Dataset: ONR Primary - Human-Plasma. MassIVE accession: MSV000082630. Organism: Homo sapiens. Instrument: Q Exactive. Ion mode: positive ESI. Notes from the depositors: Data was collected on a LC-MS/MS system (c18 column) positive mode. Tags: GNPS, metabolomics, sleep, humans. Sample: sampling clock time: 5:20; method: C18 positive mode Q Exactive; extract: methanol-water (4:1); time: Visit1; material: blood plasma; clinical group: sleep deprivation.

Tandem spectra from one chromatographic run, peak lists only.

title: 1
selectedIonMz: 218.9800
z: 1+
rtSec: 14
m_z: [62.982,82.945,86.993,90.977,159.050,177.061,202.056]
RelativeIntensity: [158,431,110,120,999,589,62]

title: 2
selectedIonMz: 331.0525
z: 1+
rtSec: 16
m_z: [56.965,80.948,82.945,96.922,98.919,164.023,199.075,225.054,243.065,261.077,269.044,287.055,305.064,331.050]
RelativeIntensity: [404,566,365,498,159,164,216,685,813,160,391,999,325,928]

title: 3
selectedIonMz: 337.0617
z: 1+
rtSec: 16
m_z: [80.948,132.003,138.052,146.019,175.045,178.008,203.076,204.024,217.056,221.087,233.051,247.067,279.056,337.061]
RelativeIntensity: [46,169,69,56,94,55,150,272,65,57,60,67,163,999]

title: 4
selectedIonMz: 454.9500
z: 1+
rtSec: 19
m_z: [80.948,96.922,396.991,397.994,408.984,418.982,454.945]
RelativeIntensity: [497,112,999,72,28,308,47]

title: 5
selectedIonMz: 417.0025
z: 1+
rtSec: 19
m_z: [80.948,199.990,255.032,269.046,323.021,335.019,337.036,359.044,381.026,382.025]
RelativeIntensity: [64,299,135,49,54,21,55,77,999,35]

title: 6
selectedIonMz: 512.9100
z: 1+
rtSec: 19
m_z: [52.068,80.948,82.945,96.922,163.120,167.138,381.023,396.990,418.985,454.951]
RelativeIntensity: [45,318,70,67,61,62,140,999,72,479]

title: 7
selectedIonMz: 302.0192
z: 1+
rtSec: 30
m_z: [70.065,71.930,72.937,90.948,99.948,112.099,115.979,116.950,132.946,157.006,174.008,202.107,243.007,302.019]
RelativeIntensity: [187,47,115,104,46,999,35,44,46,36,36,100,38,86]

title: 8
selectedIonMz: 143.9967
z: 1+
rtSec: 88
m_z: [71.952,78.997,84.960,97.007,102.013,102.970,120.023,120.981,122.019]
RelativeIntensity: [28,32,999,182,27,258,513,120,446]

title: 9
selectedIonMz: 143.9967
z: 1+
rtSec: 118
m_z: [78.997,84.960,97.008,102.013,102.970,120.023,120.981,122.019]
RelativeIntensity: [35,999,265,36,247,570,103,604]

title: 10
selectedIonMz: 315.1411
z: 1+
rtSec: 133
m_z: [58.278,62.726,64.376,88.262,102.091,103.306,119.336,119.345,166.393,315.140]
RelativeIntensity: [26,27,32,27,180,31,28,27,32,999]

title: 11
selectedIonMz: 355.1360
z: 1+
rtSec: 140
m_z: [175.215,190.122,355.136]
RelativeIntensity: [47,354,999]

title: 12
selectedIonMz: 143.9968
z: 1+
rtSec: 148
m_z: [60.958,78.997,84.960,97.008,102.013,102.970,120.023,120.981,121.027,122.019]
RelativeIntensity: [44,71,999,279,66,220,767,120,37,805]

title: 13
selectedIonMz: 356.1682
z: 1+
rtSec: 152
m_z: [79.066,272.821,295.746,344.682,356.169]
RelativeIntensity: [20,28,25,31,999]

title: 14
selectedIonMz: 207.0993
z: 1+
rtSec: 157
m_z: [58.065,84.960,102.970,120.981,125.986,143.997,149.060,167.013,175.141,207.099]
RelativeIntensity: [22,999,179,24,58,314,32,27,25,523]

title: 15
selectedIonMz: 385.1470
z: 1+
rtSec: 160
m_z: [71.106,80.991,171.152,187.119,220.133,247.916,385.147]
RelativeIntensity: [38,35,41,36,234,41,999]

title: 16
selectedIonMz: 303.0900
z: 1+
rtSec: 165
m_z: [129.055,216.018,243.989,244.013,245.018,303.086]
RelativeIntensity: [43,876,59,999,44,631]

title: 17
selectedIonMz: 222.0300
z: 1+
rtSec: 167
m_z: [84.959,119.049,180.021,204.138,222.031]
RelativeIntensity: [59,72,999,215,68]

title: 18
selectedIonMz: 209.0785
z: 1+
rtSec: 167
m_z: [84.960,97.050,102.970,125.986,143.916,143.996,145.000,149.059,209.078]
RelativeIntensity: [999,36,219,64,46,213,41,60,223]

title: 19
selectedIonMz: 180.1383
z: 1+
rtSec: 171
m_z: [56.965,97.991,116.002,116.972,123.068,134.012,139.988,140.068,152.022,166.077,180.138]
RelativeIntensity: [999,398,373,171,25,224,25,45,26,46,696]

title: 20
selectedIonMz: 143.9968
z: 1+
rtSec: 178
m_z: [60.958,78.997,79.018,84.960,88.023,97.008,102.013,102.970,120.023,120.981,121.027,121.966,122.019]
RelativeIntensity: [72,24,94,999,67,266,46,210,736,110,23,40,934]

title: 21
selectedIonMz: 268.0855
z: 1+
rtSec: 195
m_z: [53.951,174.881,227.059,245.069,263.079]
RelativeIntensity: [65,63,471,999,450]

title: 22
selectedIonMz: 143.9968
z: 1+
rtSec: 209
m_z: [56.965,60.958,78.997,79.018,84.960,88.023,97.007,102.013,102.970,104.009,120.023,120.981,121.966,122.019]
RelativeIntensity: [20,101,50,118,924,99,294,27,210,24,630,67,47,999]

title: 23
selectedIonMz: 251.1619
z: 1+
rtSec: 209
m_z: [75.080,115.877,152.820,176.151,229.075,251.161]
RelativeIntensity: [44,45,49,50,65,999]

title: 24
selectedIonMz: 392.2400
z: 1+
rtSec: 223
m_z: [53.912,53.980,56.926,59.965,114.080,141.996,246.185,246.983,290.886,310.046,351.046,352.037,392.243]
RelativeIntensity: [47,47,44,48,57,57,497,57,64,56,65,63,999]

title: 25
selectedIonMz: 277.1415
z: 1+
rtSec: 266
m_z: [69.094,80.948,106.043,232.877]
RelativeIntensity: [127,999,127,178]

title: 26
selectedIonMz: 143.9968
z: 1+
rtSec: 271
m_z: [56.965,60.958,62.929,70.013,78.997,79.018,84.960,88.023,97.007,102.970,120.023,120.981,121.966,122.019]
RelativeIntensity: [75,164,108,97,33,930,685,616,207,154,411,78,531,999]

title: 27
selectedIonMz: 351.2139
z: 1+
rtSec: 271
m_z: [90.977,165.861,268.808,269.105,287.114,305.127,351.214]
RelativeIntensity: [88,66,68,137,621,594,999]

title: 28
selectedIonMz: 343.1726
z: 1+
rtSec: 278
m_z: [55.057,78.033,139.108,236.935,297.165,343.173]
RelativeIntensity: [59,62,72,75,109,999]

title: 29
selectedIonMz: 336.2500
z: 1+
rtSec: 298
m_z: [56.002,80.072,80.113,102.895,105.070,165.144,304.227,318.243,336.252]
RelativeIntensity: [47,58,62,60,252,58,266,85,999]

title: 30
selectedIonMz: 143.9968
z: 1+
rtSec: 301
m_z: [56.965,60.958,62.929,70.013,79.018,84.960,88.023,97.007,102.970,103.955,120.023,120.965,121.966,122.019]
RelativeIntensity: [149,97,122,155,999,596,723,135,155,68,258,78,900,699]

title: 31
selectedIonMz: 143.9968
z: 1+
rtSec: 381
m_z: [56.965,60.958,62.929,70.013,79.018,84.960,88.023,97.028,102.970,103.955,120.023,120.965,121.966,122.019]
RelativeIntensity: [125,39,118,105,999,178,793,49,40,54,42,48,589,124]

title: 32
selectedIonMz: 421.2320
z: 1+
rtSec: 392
m_z: [146.982,203.044,221.055,321.143,421.229]
RelativeIntensity: [567,56,183,395,999]

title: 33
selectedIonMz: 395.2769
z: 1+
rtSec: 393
m_z: [73.960,83.050,395.278]
RelativeIntensity: [58,51,999]

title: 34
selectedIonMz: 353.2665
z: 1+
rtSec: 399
m_z: [77.100,103.054,109.101,147.107,230.139,240.883,274.216,328.064,353.265]
RelativeIntensity: [41,49,54,51,118,50,62,54,999]

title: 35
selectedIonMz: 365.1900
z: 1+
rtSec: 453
m_z: [72.937,90.948,205.784,279.103,281.118,283.135,297.115,299.129,301.146,302.151,319.155,320.155,342.172,362.351]
RelativeIntensity: [54,56,48,90,290,51,49,251,999,71,898,67,50,46]

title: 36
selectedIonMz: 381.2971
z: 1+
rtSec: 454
m_z: [83.096,129.048,167.184,176.082,189.840,236.297,237.265,381.292]
RelativeIntensity: [60,112,74,60,65,68,65,999]

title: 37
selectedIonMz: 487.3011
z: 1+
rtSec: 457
m_z: [57.070,263.046,295.956,319.108,320.112,375.123,375.172,376.176,431.237,451.303]
RelativeIntensity: [370,431,22,528,39,33,999,89,170,321]

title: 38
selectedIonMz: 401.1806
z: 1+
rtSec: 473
m_z: [71.087,79.950,80.948,175.941,311.294,312.297,343.222]
RelativeIntensity: [62,59,102,66,301,95,999]

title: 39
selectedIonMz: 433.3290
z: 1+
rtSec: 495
m_z: [63.079,69.070,81.070,95.086,307.135,309.151,311.165,327.160,329.177,347.188,352.196,370.207,415.356,433.326]
RelativeIntensity: [25,26,29,42,123,208,188,56,999,425,48,29,115,346]

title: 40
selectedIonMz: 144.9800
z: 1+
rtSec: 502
m_z: [62.929,103.955,120.965,121.966,144.982]
RelativeIntensity: [191,103,32,999,36]

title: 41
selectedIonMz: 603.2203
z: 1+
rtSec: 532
m_z: [123.027,210.234,253.098,273.092,291.110,292.109,309.122,317.091,482.447]
RelativeIntensity: [62,54,78,56,999,59,223,221,58]

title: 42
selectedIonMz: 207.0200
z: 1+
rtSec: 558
m_z: [113.964,115.964,116.972,124.087,133.974,148.087,156.991,165.113,165.991,184.001]
RelativeIntensity: [24,999,48,22,364,37,60,97,60,118]

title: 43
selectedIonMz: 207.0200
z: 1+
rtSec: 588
m_z: [115.964,116.972,133.974,156.990,165.991,184.001]
RelativeIntensity: [999,75,377,50,55,129]

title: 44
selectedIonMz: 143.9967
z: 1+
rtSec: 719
m_z: [56.965,60.958,62.929,70.013,79.018,84.960,88.023,102.970,103.955,120.024,120.965,120.980,121.966,122.019]
RelativeIntensity: [142,77,124,124,999,484,721,122,78,64,184,58,770,280]

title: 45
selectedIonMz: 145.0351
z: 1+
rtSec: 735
m_z: [62.929,84.960,97.008,102.970,103.955,121.966,122.019]
RelativeIntensity: [56,123,97,26,36,267,999]
